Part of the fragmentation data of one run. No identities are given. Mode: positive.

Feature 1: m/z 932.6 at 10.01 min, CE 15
m/z & Abundance \\
129.1 & 61 \\
170.1 & 56 \\
370.2 & 54 \\
433.3 & 50 \\
438.6 & 90 \\
570.8 & 65 \\
612.8 & 61 \\
713.8 & 49 \\
763.7 & 53 \\
801.9 & 82 \\
838.5 & 76 \\
854.0 & 46 \\
867.9 & 45 \\
873.0 & 58 \\
886.8 & 58 \\
891.9 & 61 \\
894.0 & 72 \\
894.3 & 52 \\
897.7 & 100 \\
910.8 & 94 \\
927.1 & 49 \\
930.3 & 43 \\

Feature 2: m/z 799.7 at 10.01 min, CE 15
m/z & Abundance \\
86.1 & 21 \\
247.3 & 100 \\
253.0 & 35 \\
344.3 & 20 \\
435.9 & 29 \\
514.8 & 20 \\
520.6 & 30 \\
521.3 & 21 \\
522.7 & 50 \\
552.8 & 25 \\
585.8 & 23 \\
612.0 & 19 \\
660.9 & 20 \\
689.1 & 20 \\
697.4 & 20 \\
705.1 & 20 \\
740.9 & 21 \\
752.4 & 26 \\
761.1 & 21 \\
770.8 & 23 \\
777.8 & 21 \\
797.2 & 36 \\

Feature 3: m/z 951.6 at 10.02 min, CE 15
m/z & Abundance \\
481.5 & 62 \\
689.8 & 43 \\
712.3 & 97 \\
735.8 & 100 \\
822.3 & 62 \\
840.9 & 46 \\
870.4 & 48 \\
877.5 & 67 \\
881.3 & 48 \\
890.2 & 75 \\
898.6 & 44 \\
906.8 & 66 \\
920.5 & 76 \\
920.8 & 60 \\
936.6 & 52 \\
939.6 & 57 \\
946.9 & 51 \\
947.1 & 48 \\
947.9 & 96 \\
951.3 & 45 \\
951.8 & 43 \\
952.0 & 63 \\

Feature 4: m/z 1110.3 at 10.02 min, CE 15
m/z & Abundance \\
53.9 & 27 \\
155.1 & 24 \\
543.9 & 36 \\
695.6 & 32 \\
727.8 & 62 \\
767.1 & 23 \\
775.4 & 25 \\
799.4 & 51 \\
872.9 & 57 \\
882.5 & 39 \\
929.0 & 27 \\
958.9 & 100 \\
975.8 & 32 \\
995.3 & 24 \\
1039.4 & 32 \\
1039.5 & 27 \\
1043.7 & 35 \\
1049.1 & 25 \\
1079.5 & 25 \\
1092.0 & 48 \\
1101.9 & 34 \\
1106.8 & 28 \\

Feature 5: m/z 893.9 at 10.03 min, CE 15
m/z & Abundance \\
52.1 & 52 \\
59.1 & 35 \\
88.5 & 41 \\
114.5 & 74 \\
115.9 & 77 \\
757.7 & 70 \\
799.3 & 34 \\
806.8 & 68 \\
808.3 & 55 \\
822.0 & 69 \\
834.7 & 33 \\
842.1 & 71 \\
843.8 & 84 \\
849.8 & 40 \\
852.2 & 60 \\
856.3 & 78 \\
859.3 & 46 \\
859.5 & 49 \\
863.3 & 45 \\
865.5 & 100 \\
875.0 & 80 \\
879.4 & 49 \\

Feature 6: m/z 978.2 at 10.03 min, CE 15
m/z & Abundance \\
120.1 & 100 \\
404.6 & 74 \\
520.6 & 41 \\
635.7 & 91 \\
750.0 & 44 \\
783.4 & 42 \\
806.3 & 56 \\
817.9 & 59 \\
822.4 & 44 \\
829.2 & 60 \\
859.8 & 46 \\
894.2 & 64 \\
895.9 & 45 \\
901.8 & 50 \\
905.0 & 43 \\
914.4 & 89 \\
926.9 & 67 \\
934.1 & 44 \\
954.9 & 46 \\
962.3 & 42 \\
970.9 & 82 \\
978.0 & 43 \\

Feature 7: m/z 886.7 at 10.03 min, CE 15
m/z & Abundance \\
175.7 & 100 \\
252.1 & 47 \\
435.2 & 12 \\
444.6 & 17 \\
473.7 & 14 \\
538.6 & 26 \\
638.8 & 12 \\
691.2 & 29 \\
717.4 & 14 \\
766.7 & 26 \\
776.2 & 15 \\
784.4 & 14 \\
808.5 & 14 \\
818.4 & 13 \\
833.8 & 12 \\
848.2 & 14 \\
854.4 & 13 \\
854.7 & 17 \\
858.4 & 13 \\
861.5 & 22 \\
870.1 & 26 \\
873.4 & 17 \\

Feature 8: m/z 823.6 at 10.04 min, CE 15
m/z & Abundance \\
120.1 & 26 \\
129.1 & 25 \\
326.2 & 100 \\
408.5 & 25 \\
443.8 & 26 \\
530.7 & 27 \\
531.6 & 56 \\
561.2 & 55 \\
639.8 & 21 \\
679.8 & 26 \\
680.4 & 20 \\
681.7 & 43 \\
694.1 & 45 \\
700.4 & 26 \\
710.9 & 43 \\
725.2 & 31 \\
752.3 & 21 \\
754.7 & 42 \\
766.8 & 47 \\
803.3 & 56 \\
812.9 & 26 \\
823.2 & 38 \\

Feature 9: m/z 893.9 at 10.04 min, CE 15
m/z & Abundance \\
156.6 & 100 \\
650.6 & 34 \\
744.4 & 51 \\
745.9 & 33 \\
772.5 & 36 \\
818.4 & 35 \\
824.7 & 60 \\
828.0 & 50 \\
831.1 & 53 \\
832.3 & 39 \\
837.8 & 61 \\
843.8 & 38 \\
844.0 & 34 \\
859.7 & 37 \\
862.8 & 46 \\
866.0 & 61 \\
875.9 & 73 \\
881.2 & 50 \\
888.6 & 48 \\
890.4 & 40 \\
891.8 & 45 \\
893.9 & 56 \\

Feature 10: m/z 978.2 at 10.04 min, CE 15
m/z & Abundance \\
86.1 & 90 \\
609.1 & 100 \\
648.1 & 48 \\
719.5 & 64 \\
822.2 & 84 \\
825.9 & 73 \\
826.9 & 86 \\
890.0 & 61 \\
894.9 & 95 \\
903.6 & 56 \\
908.3 & 67 \\
924.3 & 93 \\
927.2 & 49 \\
931.7 & 89 \\
940.0 & 91 \\
941.2 & 62 \\
955.0 & 52 \\
970.0 & 74 \\
971.3 & 74 \\
978.1 & 85 \\
978.2 & 58 \\
978.3 & 73 \\

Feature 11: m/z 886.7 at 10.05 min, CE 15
m/z & Abundance \\
84.1 & 23 \\
120.1 & 21 \\
173.1 & 22 \\
253.2 & 23 \\
347.2 & 36 \\
573.7 & 21 \\
584.8 & 28 \\
604.4 & 24 \\
615.9 & 23 \\
616.5 & 44 \\
659.3 & 22 \\
698.3 & 27 \\
702.7 & 31 \\
716.9 & 30 \\
725.0 & 100 \\
738.4 & 36 \\
771.6 & 51 \\
856.5 & 24 \\
856.9 & 49 \\
874.2 & 23 \\
886.5 & 25 \\
886.8 & 27 \\

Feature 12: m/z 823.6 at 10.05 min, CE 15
m/z & Abundance \\
86.1 & 61 \\
120.1 & 52 \\
129.1 & 69 \\
136.1 & 89 \\
167.1 & 55 \\
331.2 & 59 \\
625.8 & 56 \\
631.6 & 62 \\
652.0 & 58 \\
715.4 & 60 \\
727.9 & 57 \\
731.4 & 63 \\
737.4 & 93 \\
761.3 & 100 \\
767.4 & 57 \\
777.5 & 64 \\
782.6 & 75 \\
783.4 & 56 \\
786.4 & 75 \\
788.1 & 65 \\
797.1 & 96 \\
800.4 & 62 \\

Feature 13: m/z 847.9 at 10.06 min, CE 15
m/z & Abundance \\
51.1 & 23 \\
56.3 & 24 \\
56.5 & 80 \\
65.7 & 26 \\
66.7 & 29 \\
73.8 & 26 \\
87.6 & 27 \\
88.7 & 22 \\
101.3 & 24 \\
152.3 & 38 \\
224.9 & 35 \\
242.6 & 74 \\
319.0 & 21 \\
327.0 & 26 \\
670.1 & 23 \\
750.0 & 42 \\
785.0 & 33 \\
791.0 & 22 \\
814.0 & 30 \\
819.8 & 32 \\
833.6 & 100 \\
839.4 & 31 \\

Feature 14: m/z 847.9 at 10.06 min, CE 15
m/z & Abundance \\
84.0 & 23 \\
159.1 & 27 \\
199.1 & 100 \\
203.1 & 19 \\
689.0 & 28 \\
709.4 & 51 \\
710.1 & 64 \\
722.5 & 24 \\
734.3 & 23 \\
753.4 & 26 \\
793.5 & 23 \\
795.6 & 56 \\
809.4 & 39 \\
812.1 & 18 \\
813.5 & 19 \\
815.0 & 17 \\
815.8 & 18 \\
821.4 & 20 \\
826.9 & 23 \\
829.8 & 32 \\
834.1 & 19 \\
845.4 & 42 \\

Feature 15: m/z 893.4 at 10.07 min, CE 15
m/z & Abundance \\
53.4 & 42 \\
55.5 & 29 \\
62.5 & 29 \\
68.5 & 40 \\
93.0 & 32 \\
125.6 & 59 \\
298.9 & 40 \\
328.2 & 39 \\
523.6 & 31 \\
765.0 & 68 \\
792.4 & 34 \\
818.5 & 100 \\
829.3 & 42 \\
833.2 & 32 \\
845.3 & 54 \\
852.5 & 41 \\
868.4 & 33 \\
878.3 & 29 \\
881.8 & 71 \\
889.8 & 58 \\
889.8 & 40 \\
890.1 & 42 \\

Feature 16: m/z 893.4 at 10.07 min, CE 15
m/z & Abundance \\
616.0 & 32 \\
687.4 & 28 \\
754.1 & 34 \\
788.9 & 37 \\
834.3 & 37 \\
834.6 & 40 \\
848.3 & 33 \\
850.0 & 35 \\
867.4 & 34 \\
870.6 & 31 \\
872.1 & 85 \\
873.4 & 45 \\
873.7 & 59 \\
873.9 & 38 \\
883.0 & 35 \\
885.0 & 35 \\
885.4 & 100 \\
889.9 & 35 \\
890.7 & 69 \\
890.9 & 79 \\
893.1 & 50 \\
893.4 & 48 \\

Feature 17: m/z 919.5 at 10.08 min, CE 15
m/z & Abundance \\
61.2 & 35 \\
105.9 & 41 \\
110.7 & 39 \\
123.1 & 38 \\
131.5 & 50 \\
133.5 & 35 \\
158.0 & 87 \\
198.0 & 61 \\
295.3 & 68 \\
301.4 & 36 \\
308.3 & 44 \\
481.6 & 36 \\
615.1 & 51 \\
809.0 & 47 \\
820.4 & 42 \\
826.6 & 34 \\
865.6 & 41 \\
875.6 & 51 \\
890.2 & 72 \\
891.6 & 39 \\
893.2 & 100 \\
919.6 & 33 \\

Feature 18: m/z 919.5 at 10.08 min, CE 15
m/z & Abundance \\
177.9 & 100 \\
657.8 & 37 \\
768.7 & 35 \\
778.0 & 48 \\
785.9 & 33 \\
791.4 & 32 \\
799.4 & 32 \\
824.7 & 35 \\
829.0 & 38 \\
856.3 & 53 \\
861.3 & 37 \\
866.7 & 67 \\
877.5 & 75 \\
878.2 & 37 \\
879.5 & 47 \\
881.9 & 44 \\
890.3 & 36 \\
893.2 & 47 \\
894.0 & 48 \\
900.4 & 47 \\
914.7 & 33 \\
919.3 & 37 \\

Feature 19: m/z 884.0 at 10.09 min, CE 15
m/z & Abundance \\
65.0 & 39 \\
118.5 & 56 \\
499.8 & 34 \\
775.3 & 38 \\
781.9 & 48 \\
792.4 & 48 \\
796.8 & 64 \\
797.2 & 40 \\
798.0 & 100 \\
801.2 & 69 \\
823.1 & 59 \\
846.7 & 31 \\
847.3 & 33 \\
849.2 & 42 \\
852.6 & 49 \\
856.7 & 32 \\
867.7 & 31 \\
874.0 & 44 \\
874.6 & 30 \\
875.7 & 66 \\
882.3 & 34 \\
884.0 & 40 \\

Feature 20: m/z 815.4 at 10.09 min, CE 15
m/z & Abundance \\
86.1 & 16 \\
120.1 & 17 \\
129.1 & 21 \\
133.0 & 44 \\
244.5 & 100 \\
287.3 & 18 \\
414.7 & 16 \\
567.3 & 20 \\
624.8 & 17 \\
652.3 & 19 \\
657.3 & 24 \\
658.6 & 27 \\
665.4 & 16 \\
744.1 & 34 \\
754.1 & 17 \\
764.0 & 18 \\
771.3 & 28 \\
791.5 & 22 \\
807.8 & 17 \\
811.7 & 17 \\
812.2 & 16 \\
815.1 & 35 \\

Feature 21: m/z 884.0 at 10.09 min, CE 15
m/z & Abundance \\
110.1 & 25 \\
120.1 & 27 \\
274.1 & 25 \\
278.6 & 25 \\
675.1 & 33 \\
687.8 & 68 \\
692.4 & 33 \\
733.1 & 42 \\
737.7 & 100 \\
738.6 & 37 \\
755.4 & 30 \\
768.7 & 96 \\
775.1 & 25 \\
784.4 & 32 \\
800.9 & 30 \\
802.4 & 37 \\
811.7 & 25 \\
829.8 & 36 \\
831.7 & 32 \\
847.1 & 38 \\
859.2 & 54 \\
884.4 & 43 \\

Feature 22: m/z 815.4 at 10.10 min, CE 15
m/z & Abundance \\
84.1 & 60 \\
86.1 & 61 \\
386.0 & 77 \\
404.2 & 82 \\
537.4 & 56 \\
547.8 & 52 \\
572.8 & 53 \\
596.7 & 91 \\
598.7 & 75 \\
611.1 & 49 \\
669.9 & 45 \\
702.7 & 100 \\
712.7 & 57 \\
739.9 & 60 \\
750.6 & 61 \\
759.5 & 63 \\
760.0 & 50 \\
761.9 & 67 \\
767.6 & 48 \\
791.2 & 68 \\
794.6 & 46 \\
813.4 & 97 \\

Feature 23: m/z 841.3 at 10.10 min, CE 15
m/z & Abundance \\
52.0 & 32 \\
52.5 & 24 \\
55.8 & 59 \\
58.6 & 24 \\
83.6 & 24 \\
99.3 & 100 \\
104.4 & 53 \\
133.3 & 43 \\
134.4 & 27 \\
680.6 & 39 \\
735.5 & 24 \\
749.1 & 26 \\
775.3 & 24 \\
778.2 & 60 \\
786.7 & 50 \\
798.8 & 35 \\
807.8 & 43 \\
824.6 & 42 \\
833.1 & 27 \\
835.9 & 70 \\
841.3 & 64 \\
841.7 & 52 \\

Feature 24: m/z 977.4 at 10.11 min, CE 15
m/z & Abundance \\
218.6 & 94 \\
468.9 & 39 \\
698.2 & 38 \\
726.4 & 51 \\
793.6 & 37 \\
823.6 & 49 \\
823.6 & 49 \\
834.4 & 80 \\
838.4 & 38 \\
846.1 & 47 \\
874.4 & 41 \\
883.4 & 53 \\
902.5 & 61 \\
921.5 & 36 \\
926.5 & 45 \\
944.5 & 58 \\
954.8 & 44 \\
960.7 & 40 \\
974.2 & 100 \\
977.3 & 47 \\
977.5 & 52 \\
977.6 & 74 \\

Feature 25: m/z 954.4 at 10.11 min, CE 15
m/z & Abundance \\
86.1 & 24 \\
102.6 & 98 \\
131.7 & 100 \\
180.5 & 72 \\
597.1 & 19 \\
648.1 & 42 \\
679.1 & 21 \\
691.7 & 25 \\
729.4 & 19 \\
730.3 & 26 \\
761.9 & 20 \\
811.1 & 30 \\
816.4 & 20 \\
822.0 & 41 \\
840.8 & 35 \\
849.9 & 29 \\
880.1 & 57 \\
944.1 & 25 \\
947.0 & 27 \\
952.8 & 37 \\
954.2 & 34 \\
954.6 & 55 \\

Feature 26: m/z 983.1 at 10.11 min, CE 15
m/z & Abundance \\
89.4 & 7 \\
118.7 & 65 \\
190.8 & 8 \\
289.1 & 100 \\
648.8 & 11 \\
775.5 & 10 \\
789.0 & 16 \\
793.1 & 11 \\
794.9 & 11 \\
837.6 & 9 \\
853.6 & 12 \\
887.9 & 8 \\
896.8 & 9 \\
906.8 & 10 \\
910.0 & 10 \\
931.2 & 14 \\
954.2 & 7 \\
954.2 & 10 \\
959.5 & 9 \\
966.9 & 7 \\
974.5 & 9 \\
980.9 & 7 \\

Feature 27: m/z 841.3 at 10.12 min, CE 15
m/z & Abundance \\
56.1 & 42 \\
86.1 & 84 \\
120.1 & 54 \\
209.1 & 39 \\
446.8 & 42 \\
545.3 & 42 \\
555.3 & 48 \\
594.4 & 41 \\
662.0 & 41 \\
665.4 & 39 \\
687.7 & 39 \\
748.4 & 56 \\
767.9 & 39 \\
775.0 & 43 \\
799.4 & 61 \\
803.4 & 56 \\
804.5 & 38 \\
818.9 & 100 \\
819.9 & 40 \\
826.9 & 51 \\
837.5 & 45 \\
841.5 & 63 \\

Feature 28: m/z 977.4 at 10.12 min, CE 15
m/z & Abundance \\
427.6 & 51 \\
436.2 & 32 \\
577.1 & 37 \\
613.8 & 27 \\
659.2 & 28 \\
678.5 & 34 \\
762.2 & 42 \\
801.8 & 100 \\
804.2 & 37 \\
857.0 & 59 \\
878.6 & 41 \\
894.5 & 28 \\
898.2 & 76 \\
909.2 & 58 \\
912.1 & 57 \\
913.6 & 28 \\
916.6 & 74 \\
924.7 & 33 \\
942.7 & 99 \\
965.4 & 76 \\
977.5 & 27 \\
977.7 & 43 \\

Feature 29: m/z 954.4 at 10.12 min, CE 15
m/z & Abundance \\
220.3 & 50 \\
262.8 & 100 \\
438.6 & 30 \\
715.6 & 23 \\
748.0 & 37 \\
759.7 & 27 \\
781.9 & 29 \\
854.2 & 25 \\
857.6 & 45 \\
865.1 & 34 \\
865.6 & 88 \\
870.6 & 25 \\
872.1 & 23 \\
885.6 & 25 \\
929.1 & 24 \\
933.8 & 62 \\
934.4 & 27 \\
936.5 & 38 \\
939.7 & 29 \\
942.1 & 37 \\
951.2 & 52 \\
954.5 & 52 \\

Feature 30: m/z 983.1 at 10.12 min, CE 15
m/z & Abundance \\
263.1 & 100 \\
461.2 & 28 \\
665.5 & 24 \\
694.4 & 23 \\
715.4 & 41 \\
741.4 & 25 \\
742.4 & 28 \\
752.9 & 24 \\
772.8 & 66 \\
782.9 & 23 \\
792.1 & 38 \\
828.7 & 24 \\
829.4 & 77 \\
832.5 & 39 \\
833.4 & 22 \\
877.1 & 28 \\
909.1 & 22 \\
910.8 & 35 \\
910.9 & 47 \\
938.5 & 22 \\
938.9 & 45 \\
976.3 & 59 \\

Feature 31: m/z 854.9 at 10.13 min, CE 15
m/z & Abundance \\
55.8 & 66 \\
64.1 & 38 \\
72.7 & 38 \\
76.6 & 44 \\
98.3 & 49 \\
143.7 & 45 \\
150.2 & 81 \\
310.3 & 39 \\
723.7 & 39 \\
732.1 & 35 \\
784.1 & 35 \\
802.1 & 56 \\
806.7 & 34 \\
824.5 & 59 \\
825.4 & 44 \\
829.8 & 70 \\
836.5 & 42 \\
838.1 & 93 \\
839.4 & 34 \\
842.3 & 43 \\
851.4 & 100 \\
855.0 & 34 \\

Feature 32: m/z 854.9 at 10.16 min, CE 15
m/z & Abundance \\
72.1 & 48 \\
140.0 & 67 \\
146.1 & 57 \\
159.1 & 46 \\
169.1 & 42 \\
185.1 & 43 \\
247.1 & 43 \\
266.2 & 45 \\
354.2 & 50 \\
384.8 & 50 \\
388.2 & 41 \\
412.8 & 100 \\
584.4 & 43 \\
593.6 & 85 \\
649.3 & 44 \\
667.3 & 60 \\
745.7 & 74 \\
759.8 & 55 \\
811.8 & 73 \\
817.2 & 77 \\
822.1 & 46 \\
835.3 & 45 \\

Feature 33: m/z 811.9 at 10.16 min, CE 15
m/z & Abundance \\
52.3 & 39 \\
54.0 & 62 \\
54.8 & 47 \\
61.9 & 32 \\
73.5 & 29 \\
74.6 & 32 \\
101.5 & 48 \\
106.9 & 39 \\
166.7 & 31 \\
195.1 & 56 \\
221.5 & 31 \\
233.5 & 100 \\
245.1 & 30 \\
274.2 & 34 \\
276.3 & 64 \\
277.7 & 37 \\
305.8 & 63 \\
341.4 & 63 \\
361.4 & 30 \\
405.3 & 53 \\
794.9 & 36 \\
804.1 & 43 \\

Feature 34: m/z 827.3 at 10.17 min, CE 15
m/z & Abundance \\
72.1 & 57 \\
84.1 & 65 \\
120.1 & 88 \\
129.1 & 61 \\
140.5 & 77 \\
159.1 & 47 \\
171.1 & 57 \\
238.6 & 47 \\
335.2 & 62 \\
430.3 & 56 \\
457.2 & 44 \\
477.3 & 81 \\
574.7 & 71 \\
703.6 & 68 \\
718.4 & 58 \\
722.4 & 100 \\
732.9 & 45 \\
750.3 & 50 \\
779.7 & 92 \\
792.6 & 59 \\
812.8 & 65 \\
826.9 & 67 \\

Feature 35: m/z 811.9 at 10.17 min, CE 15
m/z & Abundance \\
53.9 & 17 \\
228.0 & 59 \\
286.8 & 100 \\
403.1 & 26 \\
524.6 & 23 \\
571.3 & 18 \\
572.0 & 20 \\
656.9 & 18 \\
662.4 & 18 \\
701.2 & 24 \\
702.6 & 30 \\
710.2 & 24 \\
714.9 & 21 \\
741.7 & 18 \\
742.0 & 28 \\
760.9 & 24 \\
773.9 & 19 \\
775.0 & 17 \\
790.9 & 18 \\
799.9 & 20 \\
801.5 & 35 \\
809.5 & 37 \\

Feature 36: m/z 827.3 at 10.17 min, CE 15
m/z & Abundance \\
86.1 & 20 \\
129.1 & 18 \\
136.1 & 54 \\
181.1 & 17 \\
209.0 & 100 \\
311.2 & 22 \\
324.2 & 23 \\
539.0 & 19 \\
581.3 & 27 \\
586.8 & 39 \\
713.6 & 20 \\
714.0 & 17 \\
714.9 & 18 \\
760.5 & 34 \\
762.3 & 17 \\
767.4 & 21 \\
783.4 & 18 \\
795.4 & 36 \\
804.9 & 26 \\
816.0 & 60 \\
817.0 & 22 \\
825.7 & 21 \\

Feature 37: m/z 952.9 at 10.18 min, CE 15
m/z & Abundance \\
68.8 & 50 \\
69.0 & 45 \\
76.0 & 40 \\
168.8 & 59 \\
199.5 & 83 \\
326.6 & 30 \\
336.5 & 30 \\
761.5 & 47 \\
770.9 & 34 \\
833.9 & 44 \\
865.1 & 49 \\
877.5 & 59 \\
877.8 & 71 \\
882.7 & 37 \\
890.0 & 35 \\
894.5 & 56 \\
897.2 & 31 \\
931.9 & 30 \\
941.4 & 36 \\
943.7 & 100 \\
947.1 & 65 \\
953.2 & 37 \\

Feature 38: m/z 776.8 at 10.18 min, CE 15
m/z & Abundance \\
86.1 & 54 \\
110.1 & 21 \\
213.1 & 24 \\
236.1 & 23 \\
251.1 & 24 \\
255.2 & 26 \\
334.2 & 34 \\
346.1 & 23 \\
584.4 & 23 \\
595.8 & 71 \\
611.6 & 25 \\
618.6 & 100 \\
623.3 & 57 \\
649.4 & 32 \\
655.7 & 20 \\
690.6 & 50 \\
708.2 & 33 \\
717.3 & 58 \\
726.3 & 50 \\
735.6 & 23 \\
742.7 & 26 \\
771.3 & 22 \\

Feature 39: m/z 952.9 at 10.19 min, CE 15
m/z & Abundance \\
241.6 & 20 \\
563.0 & 23 \\
627.9 & 14 \\
776.3 & 100 \\
777.4 & 17 \\
814.9 & 23 \\
848.1 & 16 \\
853.2 & 31 \\
857.5 & 15 \\
875.9 & 14 \\
888.5 & 13 \\
903.0 & 37 \\
937.5 & 16 \\
941.8 & 15 \\
941.8 & 44 \\
947.4 & 13 \\
948.2 & 25 \\
951.4 & 14 \\
952.6 & 24 \\
952.8 & 13 \\
952.8 & 15 \\
953.3 & 13 \\

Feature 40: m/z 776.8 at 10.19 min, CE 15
m/z & Abundance \\
52.3 & 47 \\
86.1 & 78 \\
159.1 & 53 \\
179.2 & 40 \\
268.2 & 63 \\
292.0 & 40 \\
317.2 & 59 \\
384.7 & 48 \\
429.2 & 40 \\
433.5 & 42 \\
436.3 & 100 \\
466.2 & 41 \\
507.2 & 40 \\
626.6 & 63 \\
633.9 & 60 \\
640.6 & 59 \\
653.1 & 61 \\
654.0 & 66 \\
685.8 & 90 \\
715.4 & 62 \\
766.7 & 63 \\
774.8 & 70 \\

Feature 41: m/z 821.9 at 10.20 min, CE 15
m/z & Abundance \\
50.6 & 79 \\
51.2 & 38 \\
53.6 & 100 \\
53.9 & 65 \\
54.1 & 54 \\
55.6 & 39 \\
56.5 & 48 \\
66.4 & 99 \\
80.2 & 91 \\
81.6 & 35 \\
83.3 & 45 \\
93.8 & 68 \\
134.7 & 64 \\
201.9 & 100 \\
418.0 & 51 \\
561.9 & 96 \\
693.1 & 34 \\
766.1 & 81 \\
771.9 & 40 \\
772.2 & 47 \\
801.1 & 77 \\
815.5 & 38 \\

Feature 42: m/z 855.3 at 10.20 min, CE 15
m/z & Abundance \\
86.1 & 50 \\
103.1 & 45 \\
402.2 & 31 \\
487.9 & 36 \\
491.8 & 29 \\
618.4 & 33 \\
635.0 & 32 \\
666.9 & 33 \\
694.5 & 100 \\
734.4 & 30 \\
738.7 & 30 \\
754.7 & 32 \\
769.2 & 40 \\
770.0 & 48 \\
800.2 & 35 \\
807.4 & 42 \\
809.6 & 39 \\
810.0 & 38 \\
823.8 & 31 \\
825.8 & 29 \\
833.2 & 82 \\
851.2 & 29 \\

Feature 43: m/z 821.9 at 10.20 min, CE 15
m/z & Abundance \\
120.1 & 12 \\
129.1 & 17 \\
130.1 & 10 \\
167.1 & 9 \\
198.7 & 100 \\
228.1 & 11 \\
315.7 & 9 \\
367.7 & 9 \\
472.3 & 9 \\
545.3 & 16 \\
561.1 & 17 \\
579.2 & 9 \\
581.3 & 14 \\
610.3 & 9 \\
638.0 & 13 \\
664.3 & 19 \\
692.1 & 10 \\
736.0 & 11 \\
771.1 & 11 \\
791.4 & 13 \\
795.4 & 14 \\
821.8 & 15 \\

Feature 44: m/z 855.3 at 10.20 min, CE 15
m/z & Abundance \\
59.1 & 39 \\
66.1 & 39 \\
136.1 & 43 \\
230.2 & 43 \\
269.1 & 51 \\
297.1 & 43 \\
368.2 & 48 \\
414.2 & 47 \\
455.2 & 51 \\
479.3 & 41 \\
501.3 & 41 \\
585.1 & 52 \\
612.3 & 95 \\
660.4 & 51 \\
704.4 & 87 \\
726.4 & 100 \\
757.7 & 50 \\
759.9 & 51 \\
786.0 & 51 \\
811.6 & 55 \\
838.0 & 76 \\
839.0 & 57 \\

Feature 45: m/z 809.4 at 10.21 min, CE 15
m/z & Abundance \\
53.1 & 36 \\
61.2 & 65 \\
73.1 & 28 \\
78.2 & 69 \\
88.0 & 37 \\
88.9 & 28 \\
146.7 & 54 \\
156.1 & 48 \\
181.0 & 35 \\
185.0 & 29 \\
222.4 & 62 \\
284.2 & 100 \\
323.0 & 56 \\
381.0 & 33 \\
714.9 & 29 \\
772.5 & 48 \\
777.1 & 39 \\
783.0 & 87 \\
800.7 & 28 \\
802.3 & 38 \\
806.4 & 41 \\
807.7 & 27 \\

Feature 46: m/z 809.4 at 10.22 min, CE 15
m/z & Abundance \\
100.8 & 48 \\
209.1 & 17 \\
231.1 & 17 \\
424.8 & 26 \\
473.6 & 19 \\
521.3 & 16 \\
550.6 & 21 \\
609.0 & 16 \\
676.0 & 17 \\
677.2 & 26 \\
681.6 & 24 \\
687.9 & 47 \\
735.5 & 15 \\
742.4 & 16 \\
757.4 & 21 \\
768.5 & 17 \\
775.5 & 31 \\
777.5 & 100 \\
787.7 & 16 \\
802.3 & 29 \\
809.1 & 22 \\
809.6 & 23 \\

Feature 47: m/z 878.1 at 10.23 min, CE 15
m/z & Abundance \\
52.8 & 22 \\
59.3 & 24 \\
95.3 & 52 \\
117.6 & 35 \\
125.2 & 22 \\
171.6 & 49 \\
189.5 & 41 \\
244.0 & 35 \\
555.5 & 84 \\
658.5 & 22 \\
758.2 & 19 \\
792.6 & 31 \\
828.3 & 20 \\
832.9 & 100 \\
838.1 & 30 \\
847.7 & 27 \\
856.1 & 25 \\
857.1 & 35 \\
860.4 & 32 \\
860.4 & 33 \\
869.4 & 48 \\
872.1 & 39 \\

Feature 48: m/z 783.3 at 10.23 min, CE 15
m/z & Abundance \\
70.3 & 34 \\
88.1 & 48 \\
169.1 & 35 \\
207.1 & 39 \\
258.4 & 37 \\
266.2 & 40 \\
278.5 & 34 \\
417.2 & 34 \\
571.8 & 59 \\
575.3 & 32 \\
609.6 & 35 \\
635.6 & 54 \\
647.6 & 35 \\
653.0 & 38 \\
720.9 & 48 \\
728.4 & 34 \\
749.1 & 90 \\
751.2 & 53 \\
761.3 & 46 \\
763.2 & 42 \\
771.4 & 46 \\
781.6 & 100 \\

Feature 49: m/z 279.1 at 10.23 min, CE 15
m/z & Abundance \\
59.8 & 42 \\
77.0 & 10 \\
92.1 & 8 \\
95.0 & 11 \\
109.1 & 6 \\
123.0 & 8 \\
128.1 & 6 \\
131.1 & 7 \\
132.2 & 85 \\
153.1 & 5 \\
154.1 & 8 \\
160.0 & 7 \\
173.1 & 23 \\
174.1 & 13 \\
180.1 & 5 \\
183.0 & 19 \\
196.1 & 10 \\
201.0 & 100 \\
201.4 & 7 \\
201.5 & 7 \\
202.1 & 11 \\
279.1 & 76 \\

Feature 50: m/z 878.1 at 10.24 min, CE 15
m/z & Abundance \\
152.1 & 29 \\
321.9 & 28 \\
429.3 & 25 \\
552.3 & 23 \\
612.3 & 33 \\
634.8 & 23 \\
721.4 & 28 \\
771.7 & 24 \\
775.1 & 28 \\
781.5 & 25 \\
787.9 & 23 \\
791.7 & 33 \\
817.3 & 41 \\
825.6 & 25 \\
827.8 & 55 \\
844.9 & 31 \\
849.4 & 100 \\
854.5 & 27 \\
867.1 & 30 \\
870.0 & 50 \\
876.1 & 45 \\
877.8 & 25 \\

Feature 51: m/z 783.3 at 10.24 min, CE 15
m/z & Abundance \\
83.6 & 100 \\
136.1 & 24 \\
141.1 & 13 \\
181.6 & 18 \\
210.1 & 13 \\
338.2 & 13 \\
351.2 & 12 \\
494.2 & 16 \\
527.3 & 12 \\
549.5 & 14 \\
616.9 & 52 \\
618.3 & 17 \\
629.7 & 25 \\
652.2 & 17 \\
728.3 & 16 \\
739.9 & 12 \\
747.4 & 31 \\
748.2 & 18 \\
763.4 & 27 \\
765.9 & 16 \\
773.7 & 18 \\
783.4 & 12 \\

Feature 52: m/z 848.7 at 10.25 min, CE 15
m/z & Abundance \\
59.3 & 46 \\
68.8 & 64 \\
69.8 & 100 \\
72.9 & 36 \\
75.5 & 38 \\
81.8 & 54 \\
84.0 & 52 \\
88.0 & 92 \\
163.2 & 52 \\
175.7 & 33 \\
277.2 & 41 \\
342.9 & 37 \\
568.0 & 31 \\
677.7 & 33 \\
774.5 & 76 \\
780.7 & 60 \\
817.9 & 54 \\
821.6 & 50 \\
830.3 & 60 \\
843.2 & 47 \\
845.5 & 39 \\
849.1 & 64 \\

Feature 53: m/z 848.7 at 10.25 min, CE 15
m/z & Abundance \\
65.4 & 64 \\
129.1 & 61 \\
169.1 & 42 \\
206.9 & 40 \\
436.9 & 54 \\
438.4 & 50 \\
442.7 & 42 \\
551.5 & 47 \\
572.8 & 46 \\
574.6 & 46 \\
586.3 & 40 \\
678.4 & 42 \\
701.7 & 42 \\
706.0 & 57 \\
713.9 & 44 \\
749.2 & 40 \\
765.9 & 62 \\
783.4 & 100 \\
794.8 & 56 \\
803.0 & 39 \\
818.6 & 68 \\
848.4 & 44 \\

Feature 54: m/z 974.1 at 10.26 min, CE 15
m/z & Abundance \\
56.2 & 68 \\
114.3 & 46 \\
443.4 & 45 \\
798.3 & 51 \\
807.6 & 49 \\
811.7 & 45 \\
829.8 & 58 \\
850.5 & 60 \\
868.7 & 100 \\
868.8 & 39 \\
916.5 & 36 \\
918.2 & 48 \\
919.3 & 70 \\
919.4 & 78 \\
936.1 & 36 \\
941.4 & 42 \\
962.5 & 43 \\
964.1 & 72 \\
965.8 & 44 \\
967.4 & 41 \\
974.3 & 60 \\
974.3 & 89 \\

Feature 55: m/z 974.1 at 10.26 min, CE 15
m/z & Abundance \\
81.8 & 49 \\
186.9 & 48 \\
617.0 & 47 \\
663.6 & 55 \\
805.4 & 39 \\
809.5 & 29 \\
816.4 & 63 \\
819.4 & 30 \\
825.2 & 35 \\
833.9 & 35 \\
838.1 & 37 \\
840.4 & 92 \\
874.1 & 61 \\
883.4 & 31 \\
886.7 & 31 \\
887.5 & 100 \\
891.7 & 65 \\
923.8 & 45 \\
938.0 & 30 \\
953.1 & 34 \\
956.9 & 40 \\
971.1 & 40 \\

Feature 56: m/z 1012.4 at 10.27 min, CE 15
m/z & Abundance \\
75.7 & 55 \\
87.6 & 50 \\
195.9 & 40 \\
841.1 & 73 \\
861.7 & 52 \\
866.7 & 79 \\
868.6 & 45 \\
901.1 & 46 \\
902.9 & 57 \\
911.8 & 47 \\
918.5 & 42 \\
923.5 & 49 \\
924.2 & 42 \\
938.5 & 41 \\
948.0 & 57 \\
948.2 & 71 \\
949.0 & 100 \\
976.1 & 53 \\
978.1 & 78 \\
982.0 & 41 \\
1007.7 & 57 \\
1009.8 & 62 \\

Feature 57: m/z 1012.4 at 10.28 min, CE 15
m/z & Abundance \\
84.1 & 20 \\
515.4 & 48 \\
682.9 & 25 \\
729.0 & 29 \\
738.6 & 21 \\
749.8 & 24 \\
757.2 & 18 \\
854.0 & 30 \\
861.0 & 21 \\
870.9 & 39 \\
896.8 & 24 \\
911.6 & 38 \\
913.9 & 24 \\
928.0 & 26 \\
937.8 & 19 \\
959.5 & 23 \\
984.9 & 24 \\
991.4 & 29 \\
993.0 & 100 \\
1002.0 & 20 \\
1003.6 & 29 \\
1010.6 & 18 \\

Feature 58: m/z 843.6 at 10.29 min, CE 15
m/z & Abundance \\
55.5 & 64 \\
64.6 & 32 \\
88.9 & 45 \\
90.1 & 41 \\
106.4 & 43 \\
117.6 & 34 \\
124.0 & 49 \\
147.0 & 36 \\
184.5 & 40 \\
243.1 & 37 \\
298.1 & 31 \\
300.5 & 33 \\
306.9 & 37 \\
363.9 & 34 \\
471.6 & 41 \\
776.9 & 43 \\
792.0 & 46 \\
817.4 & 81 \\
832.8 & 36 \\
838.0 & 47 \\
838.0 & 42 \\
841.0 & 100 \\

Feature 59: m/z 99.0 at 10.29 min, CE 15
m/z & Abundance \\
68.9 & 100 \\

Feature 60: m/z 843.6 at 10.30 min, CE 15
m/z & Abundance \\
111.8 & 100 \\
181.4 & 26 \\
254.7 & 55 \\
467.7 & 35 \\
491.9 & 25 \\
601.5 & 25 \\
644.4 & 23 \\
662.3 & 28 \\
682.3 & 30 \\
726.1 & 27 \\
727.8 & 44 \\
736.0 & 41 \\
747.2 & 24 \\
748.9 & 31 \\
790.1 & 39 \\
817.0 & 46 \\
828.5 & 38 \\
828.9 & 47 \\
832.1 & 40 \\
836.1 & 37 \\
843.3 & 30 \\
843.6 & 23 \\

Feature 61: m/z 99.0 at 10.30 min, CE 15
m/z & Abundance \\
52.9 & 100 \\

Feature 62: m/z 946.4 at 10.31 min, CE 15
m/z & Abundance \\
89.9 & 31 \\
124.5 & 37 \\
166.0 & 91 \\
258.4 & 76 \\
786.2 & 88 \\
797.7 & 41 \\
808.5 & 46 \\
827.9 & 100 \\
837.6 & 58 \\
873.5 & 34 \\
879.8 & 47 \\
884.6 & 34 \\
889.6 & 34 \\
890.3 & 40 \\
890.6 & 48 \\
897.9 & 44 \\
908.5 & 62 \\
910.2 & 59 \\
933.3 & 50 \\
933.3 & 45 \\
935.7 & 30 \\
941.0 & 39 \\

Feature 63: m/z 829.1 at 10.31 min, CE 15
m/z & Abundance \\
69.0 & 32 \\
233.2 & 25 \\
311.1 & 26 \\
331.2 & 30 \\
338.0 & 34 \\
435.2 & 84 \\
461.5 & 100 \\
488.8 & 56 \\
646.9 & 51 \\
650.9 & 33 \\
660.4 & 31 \\
710.8 & 39 \\
734.4 & 26 \\
742.7 & 35 \\
760.6 & 29 \\
769.3 & 42 \\
800.3 & 26 \\
804.6 & 36 \\
812.4 & 46 \\
818.4 & 48 \\
819.8 & 24 \\
820.2 & 38 \\

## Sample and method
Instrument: Waters SYNAPT G2-S
